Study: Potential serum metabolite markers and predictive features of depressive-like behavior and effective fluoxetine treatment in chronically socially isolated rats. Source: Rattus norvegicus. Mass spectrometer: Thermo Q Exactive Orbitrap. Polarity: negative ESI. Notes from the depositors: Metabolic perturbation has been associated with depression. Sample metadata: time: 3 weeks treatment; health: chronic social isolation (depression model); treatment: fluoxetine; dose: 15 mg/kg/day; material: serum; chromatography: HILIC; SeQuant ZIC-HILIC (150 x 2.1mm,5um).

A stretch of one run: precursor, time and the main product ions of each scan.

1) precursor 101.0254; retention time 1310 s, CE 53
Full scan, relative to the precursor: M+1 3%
70.0129	62%
73.0296	100%

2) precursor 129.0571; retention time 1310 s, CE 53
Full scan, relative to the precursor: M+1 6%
85.0664	100%
104.5688	43%

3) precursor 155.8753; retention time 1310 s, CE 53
57.9755	100%
60.0940	12%
62.2939	14%
66.2633	14%
92.0134	12%
92.7115	14%
106.9032	16%

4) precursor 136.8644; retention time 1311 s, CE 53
59.0696	17%
64.9566	19%
80.9509	19%
93.0352	100%
136.8642	42%

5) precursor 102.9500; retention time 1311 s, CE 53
50.9580	32%
57.0343	67%
59.0137	99%
73.0296	100%

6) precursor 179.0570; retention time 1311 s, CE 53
51.1280	60%
53.7426	68%
53.7579	67%
56.4854	66%
57.9754	100%
60.5658	70%
88.8590	70%
90.1004	84%
110.8096	72%
125.7958	78%

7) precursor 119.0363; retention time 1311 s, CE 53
50.0970	76%
53.5640	79%
62.3655	72%
105.8802	85%
114.6355	100%

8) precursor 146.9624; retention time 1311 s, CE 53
60.2982	3%
61.3408	3%
61.6770	3%
61.9883	100%
69.1483	3%
89.0249	4%
104.9246	3%
141.6996	3%

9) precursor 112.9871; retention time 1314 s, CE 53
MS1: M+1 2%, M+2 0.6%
68.9957	100%
86.0871	16%
101.0716	17%

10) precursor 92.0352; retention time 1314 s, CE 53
50.5754	7%
58.4493	9%
59.0839	8%
92.0352	100%

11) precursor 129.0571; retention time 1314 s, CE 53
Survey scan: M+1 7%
52.9143	36%
66.7519	48%
84.9438	100%
95.9699	41%
112.3717	52%

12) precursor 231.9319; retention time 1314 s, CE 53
84.5967	100%
91.9757	98%

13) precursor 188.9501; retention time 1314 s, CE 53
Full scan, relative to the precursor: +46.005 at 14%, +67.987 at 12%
51.2241	77%
65.4239	92%
75.4858	100%
77.6087	100%

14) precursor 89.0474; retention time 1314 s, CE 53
71.0138	100%
87.0093	75%

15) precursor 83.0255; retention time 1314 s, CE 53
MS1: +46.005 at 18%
57.4338	56%
58.1980	57%
70.4609	65%
76.8642	66%
77.8396	64%
83.0254	100%

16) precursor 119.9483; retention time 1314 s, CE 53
61.9883	100%
65.9034	13%
93.9674	18%
114.9620	16%

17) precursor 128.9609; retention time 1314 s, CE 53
51.1089	30%
57.4022	37%
62.6186	36%
73.4352	35%
84.9437	100%
96.7262	39%

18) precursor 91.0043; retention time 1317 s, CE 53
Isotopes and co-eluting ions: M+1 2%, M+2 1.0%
57.1926	80%
58.4585	100%
68.5141	81%
74.1684	84%
76.0002	79%

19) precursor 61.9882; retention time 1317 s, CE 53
61.9883	100%

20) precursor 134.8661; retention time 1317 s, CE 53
50.4605	8%
64.1592	9%
89.0253	14%
110.8508	11%
117.1879	10%
134.8665	100%

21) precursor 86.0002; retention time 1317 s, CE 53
54.8882	33%
71.2991	31%
83.4373	36%
86.0000	100%

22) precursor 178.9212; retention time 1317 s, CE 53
57.9757	100%
63.0320	70%
97.1198	74%
102.9651	85%
121.0682	77%
141.1476	77%

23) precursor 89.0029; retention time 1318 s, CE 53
71.0139	100%
87.0093	68%

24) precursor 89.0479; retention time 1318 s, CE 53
71.0139	100%
87.0093	67%

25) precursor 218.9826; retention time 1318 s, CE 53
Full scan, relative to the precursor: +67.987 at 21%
51.2759	64%
56.1209	60%
60.1424	72%
75.5791	69%
80.4777	68%
91.9743	90%
99.0676	100%
108.3823	78%
113.7163	84%
201.7966	95%

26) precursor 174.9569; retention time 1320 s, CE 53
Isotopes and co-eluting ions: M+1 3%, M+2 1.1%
64.9689	11%
66.0961	8%
89.0810	9%
90.9721	41%
99.0606	11%
108.1063	10%
118.9675	100%
146.9624	99%
165.9257	11%
169.1038	9%
174.9576	25%

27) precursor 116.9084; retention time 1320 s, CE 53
71.0502	47%
73.0295	49%
99.9267	100%

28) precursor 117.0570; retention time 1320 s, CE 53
71.0504	58%
73.0297	46%
99.9269	100%
117.0573	32%

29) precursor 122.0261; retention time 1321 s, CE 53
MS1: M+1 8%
61.9884	59%
72.0403	37%
94.0306	100%
122.0260	94%

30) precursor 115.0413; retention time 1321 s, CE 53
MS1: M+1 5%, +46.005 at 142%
54.4048	86%
57.0915	77%
60.5963	81%
62.7541	79%
63.2298	86%
63.6399	77%
77.5719	83%
87.2927	89%
92.9671	90%
98.6526	100%
